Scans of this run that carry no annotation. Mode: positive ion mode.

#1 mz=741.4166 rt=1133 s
57.077 (4), 67.908 (8), 140.815 (4), 195.002 (8), 315.155 (5), 491.258 (5), 535.285 (100), 584.261 (52), 585.269 (76), 741.422 (41)

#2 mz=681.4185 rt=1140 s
115.087 (3), 271.151 (7), 475.286 (100), 524.260 (35), 525.268 (65), 681.420 (57)

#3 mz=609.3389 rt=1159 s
199.072 (5), 271.130 (9), 331.151 (3), 359.182 (5), 390.660 (3), 403.157 (4), 403.208 (100), 452.182 (34), 453.191 (62), 609.341 (69)

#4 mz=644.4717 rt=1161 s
72.059 (3), 74.097 (100), 257.163 (4), 267.231 (5), 277.182 (24), 281.837 (4), 313.353 (3), 321.203 (5), 360.254 (8), 625.226 (4), 626.479 (13)

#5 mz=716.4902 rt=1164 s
60.045 (4), 63.950 (3), 95.085 (4), 171.137 (5), 184.072 (19), 198.149 (4), 216.159 (12), 280.825 (3), 306.314 (12), 324.323 (25), 355.818 (3), 490.441 (3), 504.442 (15), 522.450 (100), 648.862 (3)

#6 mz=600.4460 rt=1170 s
69.070 (3), 74.097 (21), 95.086 (3), 124.006 (3), 150.021 (10), 250.252 (70), 277.182 (3), 332.224 (100)

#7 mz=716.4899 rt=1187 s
81.070 (4), 135.117 (3), 171.138 (11), 184.072 (20), 198.148 (5), 216.158 (11), 306.314 (19), 324.324 (26), 504.437 (17), 522.450 (100)

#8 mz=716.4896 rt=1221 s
135.117 (5), 184.073 (26), 198.147 (4), 216.158 (15), 306.313 (17), 324.324 (23), 504.437 (14), 522.449 (100)

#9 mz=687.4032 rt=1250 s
67.909 (6), 67.913 (7), 157.990 (7), 184.073 (100), 185.076 (19), 289.292 (5), 314.091 (5), 338.177 (5), 388.158 (18), 406.168 (25), 430.168 (26), 448.181 (51), 610.352 (23), 624.532 (7), 628.365 (32), 646.369 (5)

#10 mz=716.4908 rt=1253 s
81.070 (3), 171.137 (7), 184.072 (26), 216.158 (11), 306.314 (16), 324.324 (21), 504.440 (13), 522.450 (100)

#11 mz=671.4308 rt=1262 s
157.131 (4), 390.193 (4), 414.198 (4), 432.207 (30), 450.216 (5), 589.660 (4), 630.404 (100), 671.424 (16)

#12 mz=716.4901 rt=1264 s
60.045 (6), 95.086 (3), 135.116 (3), 171.137 (10), 184.073 (35), 198.148 (9), 216.159 (14), 306.315 (20), 324.324 (25), 504.440 (16), 522.450 (100)

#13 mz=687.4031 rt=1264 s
59.947 (3), 67.901 (6), 117.938 (3), 157.989 (4), 184.073 (100), 185.076 (18), 338.175 (5), 388.159 (9), 406.169 (14), 430.169 (22), 448.180 (25), 577.045 (3), 610.354 (8), 628.368 (24), 646.382 (4)

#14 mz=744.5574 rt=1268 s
60.045 (10), 95.086 (3), 184.073 (34), 244.226 (14), 306.314 (19), 310.309 (4), 324.324 (29), 532.509 (10), 550.517 (100)

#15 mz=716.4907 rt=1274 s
67.055 (3), 135.116 (6), 168.078 (3), 171.137 (10), 184.073 (38), 198.149 (7), 216.159 (11), 306.315 (17), 324.325 (20), 504.440 (15), 522.450 (100)

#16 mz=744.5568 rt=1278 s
60.045 (10), 184.073 (38), 244.226 (16), 306.314 (19), 310.309 (4), 324.324 (25), 532.506 (10), 550.517 (100)

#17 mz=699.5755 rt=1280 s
81.070 (4), 95.085 (4), 256.263 (3), 280.261 (20), 318.314 (50), 556.542 (100), 574.555 (22)

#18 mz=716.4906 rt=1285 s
60.045 (6), 81.070 (4), 95.086 (3), 135.116 (3), 168.078 (6), 171.137 (10), 184.073 (43), 198.148 (4), 216.158 (13), 306.314 (18), 324.325 (27), 504.440 (14), 522.450 (100), 575.500 (3)

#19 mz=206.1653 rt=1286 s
57.070 (9), 58.074 (3), 149.023 (46), 150.026 (91), 191.142 (100), 206.166 (9)

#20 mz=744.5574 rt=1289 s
60.045 (8), 95.086 (3), 184.073 (42), 244.226 (13), 292.297 (4), 306.314 (18), 310.310 (5), 324.325 (23), 532.507 (10), 550.517 (100)

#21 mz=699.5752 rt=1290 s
79.055 (3), 81.070 (5), 83.086 (4), 95.086 (6), 254.051 (3), 280.262 (18), 318.314 (53), 408.878 (3), 556.544 (100), 574.552 (29)

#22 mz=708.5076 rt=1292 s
57.070 (4), 89.060 (5), 104.071 (4), 129.102 (6), 439.203 (9), 495.264 (100), 551.326 (76), 607.389 (26), 663.446 (5)

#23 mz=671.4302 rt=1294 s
62.917 (3), 199.073 (4), 222.199 (3), 281.022 (3), 390.195 (7), 432.207 (36), 450.220 (5), 495.385 (4), 552.195 (3), 630.405 (100), 648.406 (4), 671.425 (21)

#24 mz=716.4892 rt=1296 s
60.045 (3), 67.055 (3), 81.070 (3), 89.060 (4), 168.079 (3), 171.137 (7), 184.073 (61), 216.158 (14), 306.314 (17), 324.325 (24), 504.441 (15), 522.450 (100)

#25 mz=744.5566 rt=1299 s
60.045 (9), 95.086 (4), 184.073 (47), 185.077 (4), 244.226 (15), 292.298 (4), 306.314 (18), 310.309 (5), 324.325 (21), 532.506 (10), 543.400 (3), 550.517 (100)

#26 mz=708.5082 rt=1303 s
89.060 (3), 104.071 (5), 129.102 (5), 439.202 (11), 495.264 (100), 551.326 (81), 607.388 (28), 663.447 (3)

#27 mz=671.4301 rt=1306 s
390.196 (7), 432.209 (21), 630.403 (100), 671.424 (21)

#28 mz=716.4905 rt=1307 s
81.070 (8), 83.086 (3), 95.086 (5), 168.078 (9), 171.137 (6), 184.073 (91), 216.159 (14), 306.314 (18), 324.325 (24), 504.439 (20), 522.450 (100), 561.491 (3), 575.498 (4)

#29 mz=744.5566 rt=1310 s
60.045 (9), 81.070 (3), 86.097 (3), 184.073 (64), 185.076 (4), 244.226 (14), 292.298 (3), 306.314 (18), 310.307 (5), 324.324 (22), 532.506 (11), 543.401 (4), 550.517 (100)

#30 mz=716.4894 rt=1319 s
81.070 (3), 95.086 (4), 97.101 (3), 168.078 (9), 171.137 (8), 184.073 (100), 216.159 (10), 306.314 (13), 324.325 (20), 376.247 (3), 504.438 (10), 522.450 (71), 575.496 (5)

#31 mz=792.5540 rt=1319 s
184.073 (51), 616.525 (100), 616.626 (3), 792.555 (73)

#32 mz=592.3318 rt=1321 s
81.070 (3), 83.086 (3), 95.086 (4), 109.101 (4), 124.006 (21), 252.267 (3), 334.239 (100), 352.250 (43), 556.437 (11), 574.447 (5)

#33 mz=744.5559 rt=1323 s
60.045 (9), 86.096 (3), 95.086 (3), 184.073 (92), 185.076 (7), 244.226 (16), 258.242 (3), 292.298 (3), 306.314 (17), 310.309 (5), 324.325 (25), 532.507 (11), 543.398 (4), 550.517 (100)

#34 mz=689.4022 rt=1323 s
60.045 (3), 81.070 (4), 83.086 (4), 95.086 (5), 97.102 (4), 170.117 (13), 184.072 (38), 185.075 (3), 188.127 (10), 195.002 (28), 306.314 (12), 307.318 (18), 324.324 (9), 325.327 (14), 477.410 (9), 494.421 (17), 495.422 (100), 548.473 (4), 630.368 (9), 648.373 (5)

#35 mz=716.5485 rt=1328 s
57.070 (3), 89.060 (12), 133.085 (7), 135.116 (3), 168.078 (7), 171.137 (3), 184.073 (100), 195.001 (3), 306.314 (12), 324.325 (17), 376.249 (4), 504.438 (4), 522.450 (65), 561.483 (3), 575.499 (3)

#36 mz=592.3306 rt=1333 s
81.070 (3), 95.086 (4), 109.101 (5), 124.006 (22), 252.268 (3), 334.239 (100), 352.250 (42), 556.437 (10), 574.447 (5)

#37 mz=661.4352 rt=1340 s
57.070 (8), 184.073 (28), 437.186 (8), 493.249 (57), 549.311 (100), 605.373 (58)

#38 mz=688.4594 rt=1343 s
60.045 (5), 81.070 (4), 95.086 (5), 107.085 (5), 109.101 (4), 121.102 (3), 125.096 (5), 135.080 (3), 170.117 (13), 184.073 (40), 188.127 (12), 306.314 (20), 324.324 (22), 476.408 (13), 494.418 (100), 547.471 (6)

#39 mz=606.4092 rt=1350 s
86.096 (4), 95.085 (3), 124.006 (7), 184.073 (100), 334.239 (28), 352.250 (12), 465.354 (4)

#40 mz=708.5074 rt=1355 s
129.102 (9), 412.359 (3), 439.201 (11), 495.264 (100), 551.326 (81), 607.388 (26), 663.448 (4)

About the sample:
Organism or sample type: Limimaricola aestuariicola
Acquired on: Q Exactive Plus
Preparation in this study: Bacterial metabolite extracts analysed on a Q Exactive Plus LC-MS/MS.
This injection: setting: Wadden Sea isolate; material: bacterial metabolite extract
Study: microbeMASST submission MPI Bremen
Keywords: Bacteria, Metabolite extract
Repository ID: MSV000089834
